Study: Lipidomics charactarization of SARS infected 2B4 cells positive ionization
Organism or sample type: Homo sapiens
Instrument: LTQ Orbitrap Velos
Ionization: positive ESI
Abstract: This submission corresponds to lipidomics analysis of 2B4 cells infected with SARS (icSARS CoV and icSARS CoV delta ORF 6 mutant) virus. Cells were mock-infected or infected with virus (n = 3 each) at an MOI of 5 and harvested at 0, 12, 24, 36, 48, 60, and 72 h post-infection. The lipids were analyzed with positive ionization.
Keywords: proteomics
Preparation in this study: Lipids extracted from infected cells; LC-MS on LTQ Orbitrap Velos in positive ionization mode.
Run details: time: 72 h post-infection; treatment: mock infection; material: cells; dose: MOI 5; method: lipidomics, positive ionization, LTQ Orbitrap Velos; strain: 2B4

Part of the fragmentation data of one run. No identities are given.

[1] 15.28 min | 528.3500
385.274 6
386.288 16
387.293 26
485.348 100
485.957 3
509.317 2
510.319 5

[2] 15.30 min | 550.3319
228.033 3
265.102 22
409.222 5
427.270 4
445.327 5
462.029 4
463.272 4
506.191 10
507.239 58
514.369 3
532.361 17
533.353 100
541.453 4

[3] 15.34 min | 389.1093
351.203 81
352.206 32
353.203 100

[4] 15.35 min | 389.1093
221.158 4
229.179 5
267.247 7
273.132 7
287.292 11
288.209 8
289.210 6
291.180 5
297.110 39
301.256 5
302.936 6
305.094 10
307.314 5
315.120 15
317.265 7
319.235 9
327.079 5
329.246 5
330.168 4
331.313 4
332.191 9
333.233 45
333.979 4
343.281 23
347.269 6
351.189 31
352.293 16
353.266 57
357.125 7
359.155 6
360.343 5
361.196 12
370.337 20
371.246 100
372.287 14
380.392 6

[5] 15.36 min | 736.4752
191.008 2
235.045 10
247.139 3
279.091 5
291.175 15
299.148 2
323.086 3
335.199 7
593.309 5
675.542 5
676.496 44
718.613 3
719.465 100
720.213 5

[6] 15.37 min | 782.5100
175.048 4
184.023 7
191.040 7
235.058 33
236.065 15
237.083 5
247.163 9
248.151 7
255.103 5
274.197 3
279.103 15
280.145 8
290.245 3
291.216 33
292.206 32
293.201 8
299.159 4
317.250 4
318.222 5
323.145 7
324.145 6
335.222 17
336.241 19
337.236 5
367.195 5
411.218 4
412.210 4
599.525 8
638.373 10
639.392 7
722.545 4
723.537 44
763.670 3
764.547 100
765.525 81
766.224 3

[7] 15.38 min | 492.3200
363.272 2
419.288 3
421.296 9
422.293 6
436.233 8
455.352 2
456.282 3
474.287 11
475.291 100
475.987 4
483.699 2

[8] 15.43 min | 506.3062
265.166 10
325.053 3
407.088 4
408.349 4
471.325 3
488.472 14
489.352 100

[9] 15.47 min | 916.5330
193.200 3
194.965 7
211.067 2
219.135 3
235.078 6
239.018 11
247.155 12
255.097 4
261.217 3
273.173 5
279.125 5
283.048 56
289.202 6
291.198 49
299.227 8
309.204 2
317.180 8
323.126 3
327.055 17
333.191 3
335.209 25
343.253 6
371.109 7
379.326 4
387.291 2
415.188 6
459.263 6
503.237 5
511.421 2
547.263 3
555.441 3
591.275 2
687.582 2
773.487 11
898.543 7
899.563 100

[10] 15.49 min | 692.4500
191.042 3
235.077 10
247.169 3
279.095 5
291.196 14
323.111 3
335.212 8
549.300 8
631.478 3
632.484 32
674.592 3
675.463 100
676.071 4

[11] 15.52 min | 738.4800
175.026 3
191.033 5
192.007 2
193.050 2
235.049 16
236.052 11
237.046 5
247.153 5
248.138 4
249.249 2
255.096 2
279.098 6
280.107 6
281.106 2
291.189 18
292.192 18
293.196 9
299.115 2
323.077 3
324.151 3
325.150 2
335.199 8
336.226 10
337.215 6
368.162 2
378.271 4
594.330 5
595.340 9
678.508 4
703.424 3
720.497 16
721.479 100
722.129 4

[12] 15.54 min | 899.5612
252.163 8
296.155 23
310.170 8
340.172 17
354.200 8
384.230 18
398.221 9
427.314 9
428.260 13
440.313 18
442.295 9
471.307 15
472.274 11
484.362 31
515.361 16
516.329 12
528.379 46
544.344 10
559.334 10
572.439 44
588.407 9
603.503 9
616.469 34
632.460 9
660.479 49
676.463 14
704.495 19
720.508 16
748.543 100
751.458 17
764.528 22
765.493 21
779.504 11
792.580 23
808.562 61
882.507 12

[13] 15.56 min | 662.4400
177.040 3
205.066 6
209.150 2
235.170 2
247.160 4
249.124 3
265.123 3
273.267 2
279.121 3
291.182 22
292.273 3
299.163 3
317.318 3
335.243 14
420.224 3
421.227 3
491.306 20
492.352 2
519.324 2
529.327 3
549.384 3
550.371 15
551.367 44
573.430 5
617.468 100
618.456 13
627.478 2
644.503 5
645.437 17

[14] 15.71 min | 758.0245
110.942 2
184.073 100
195.172 2
195.956 3
200.248 2
211.914 2
338.780 2
340.003 13
502.396 3
670.159 3
752.877 3

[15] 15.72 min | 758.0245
184.029 100
184.958 3
294.367 2
339.326 2
339.990 37
429.125 3
503.228 3
541.341 3
603.634 8
616.822 4
617.623 7
659.482 4
660.723 3
670.047 3
686.399 3
698.370 12
699.508 5
701.382 2
711.607 2
714.557 3
722.631 5
723.458 2
739.478 5
740.412 11
741.357 13

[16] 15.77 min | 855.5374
252.148 8
292.149 8
296.172 25
310.220 13
340.208 24
354.243 10
384.249 18
427.287 10
428.291 14
440.323 20
471.314 20
472.340 14
484.366 34
500.392 8
515.348 18
516.345 8
528.425 54
544.352 10
559.352 15
560.464 10
572.430 38
588.391 11
616.455 41
632.470 11
660.508 15
676.480 17
704.531 100
707.463 19
720.509 22
721.460 23
735.489 12
748.545 24
764.554 60
792.629 11
837.539 9
838.587 13

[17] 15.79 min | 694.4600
146.998 2
175.027 2
191.024 5
192.020 3
193.019 2
211.056 2
235.061 15
236.074 10
237.055 6
247.154 4
248.149 4
255.103 2
279.074 7
280.096 6
281.091 3
291.192 17
292.174 18
293.190 11
299.130 3
323.074 3
324.137 3
325.133 2
335.231 8
336.224 11
337.229 8
367.126 2
368.175 3
550.316 6
551.286 12
676.465 11
677.467 100
694.460 2

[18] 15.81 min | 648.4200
235.070 7
279.073 3
291.205 10
323.135 2
335.228 5
505.262 8
587.441 7
588.438 19
630.486 12
631.427 100
632.144 4

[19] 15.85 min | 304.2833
91.054 2
118.086 1
122.081 10
212.236 3
221.150 1
244.169 1
256.262 14
286.273 2
304.281 100

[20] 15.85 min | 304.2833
86.121 4
88.091 7
118.078 3
122.028 73
151.072 3
212.221 16
221.153 4
233.155 11
234.183 4
241.199 4
242.181 20
243.198 5
244.159 22
247.114 4
248.119 27
256.258 100
257.146 3
260.184 4
262.246 2
268.221 4
285.235 13
286.245 65
287.125 17

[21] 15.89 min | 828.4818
175.030 3
191.038 4
193.062 4
194.968 12
209.027 4
211.068 3
219.142 3
235.076 9
238.975 13
247.158 17
255.114 7
261.192 3
273.202 7
279.121 7
283.042 67
289.195 6
291.189 73
299.141 10
317.205 11
323.165 4
327.057 23
335.214 41
343.193 6
371.050 9
379.191 4
415.129 8
423.276 3
453.965 4
459.162 7
503.209 5
555.346 3
629.580 9
643.511 4
685.318 22
810.683 8
811.515 100

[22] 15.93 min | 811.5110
239.094 10
252.134 11
283.128 9
292.127 9
296.157 38
310.167 15
340.186 28
354.206 13
384.225 19
427.279 16
428.277 18
440.308 28
441.391 9
471.311 24
472.287 11
484.353 55
500.361 11
515.333 24
516.349 14
528.399 41
559.381 11
572.418 46
588.421 10
603.417 11
616.470 18
632.421 14
660.485 100
663.398 15
676.441 20
677.422 24
691.403 13
704.515 23
720.499 59
748.468 17
751.533 11
794.542 17

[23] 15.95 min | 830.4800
175.124 6
191.052 5
194.898 9
196.995 8
219.043 5
235.054 11
239.079 8
241.060 9
247.172 19
255.103 10
273.268 7
279.089 8
283.032 33
284.045 15
285.039 47
289.215 8
291.181 78
292.189 28
293.173 6
299.054 12
317.183 11
327.055 13
328.076 6
329.049 17
335.226 40
336.217 14
343.235 6
373.133 6
417.132 5
461.245 5
505.232 5
645.566 5
686.404 11
687.424 19
812.481 88
813.479 100

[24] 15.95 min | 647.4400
146.978 3
165.046 3
191.001 5
209.045 3
235.067 19
247.231 5
253.078 2
255.142 2
279.137 8
291.184 28
317.218 3
323.193 5
335.210 15
505.249 19
587.408 57
591.456 2
629.515 3
630.433 100
631.427 59

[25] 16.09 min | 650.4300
147.004 6
165.043 5
191.039 9
192.050 5
209.064 6
210.050 3
211.072 3
235.076 32
236.076 18
237.064 5
247.155 6
248.169 6
253.202 3
255.142 4
256.143 3
279.093 13
280.098 10
281.116 3
291.199 31
292.194 42
293.186 11
317.226 3
318.213 4
323.131 6
324.148 7
335.245 16
336.230 24
337.235 7
367.230 3
380.219 3
505.278 12
506.282 33
507.265 15
631.471 3
632.458 100
633.458 88

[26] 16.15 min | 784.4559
175.034 4
184.014 6
191.053 4
193.081 4
194.992 14
209.054 5
211.150 4
235.071 9
238.999 13
247.167 19
253.096 3
255.111 8
273.183 6
279.131 7
283.060 74
289.198 7
291.193 80
297.100 3
299.164 7
317.233 9
323.170 5
327.075 24
335.225 41
343.185 4
371.059 9
379.236 5
415.138 8
423.278 4
459.183 6
467.277 3
503.243 3
511.401 3
641.328 29
724.556 8
725.617 3
767.431 100

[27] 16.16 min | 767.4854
239.117 15
252.146 15
283.164 12
292.162 11
296.173 46
310.205 17
340.221 32
354.233 14
384.270 24
396.309 11
427.278 22
428.300 14
440.358 53
441.322 12
456.358 11
471.329 36
472.337 20
484.372 44
500.393 10
515.320 22
528.390 55
544.423 10
559.402 19
572.431 23
588.453 15
616.461 100
619.403 16
626.573 10
632.468 18
633.407 25
647.440 14
660.512 22
676.512 57
704.508 19
749.547 12
750.514 25

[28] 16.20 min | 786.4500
175.070 5
184.019 61
191.074 6
194.994 6
196.998 10
209.042 5
235.085 10
239.025 7
241.002 9
247.144 18
248.177 5
255.096 8
273.246 6
279.114 10
283.035 29
284.037 16
285.050 51
289.215 5
291.185 72
292.193 23
293.207 4
299.142 8
317.196 9
327.091 10
328.093 6
329.083 18
335.208 41
336.220 14
371.215 5
373.109 7
417.130 7
461.167 6
642.352 12
643.307 25
768.491 65
769.450 100

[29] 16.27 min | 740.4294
150.922 10
164.987 6
175.011 5
191.016 5
193.040 3
194.980 12
209.027 7
211.036 3
235.050 8
238.996 13
247.140 18
253.064 4
255.101 8
273.148 6
279.103 6
283.027 60
289.280 5
291.188 78
299.109 6
317.279 8
323.132 3
327.067 21
335.188 40
371.077 8
379.332 7
385.200 3
415.194 8
423.392 4
459.186 4
597.233 44
599.501 16
681.544 8
697.521 5
705.395 6
722.542 9
723.419 100

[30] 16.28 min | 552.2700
163.952 5
364.258 2
411.265 13
429.290 3
463.231 3
496.288 7
506.299 7
508.270 2
509.261 100
534.300 6
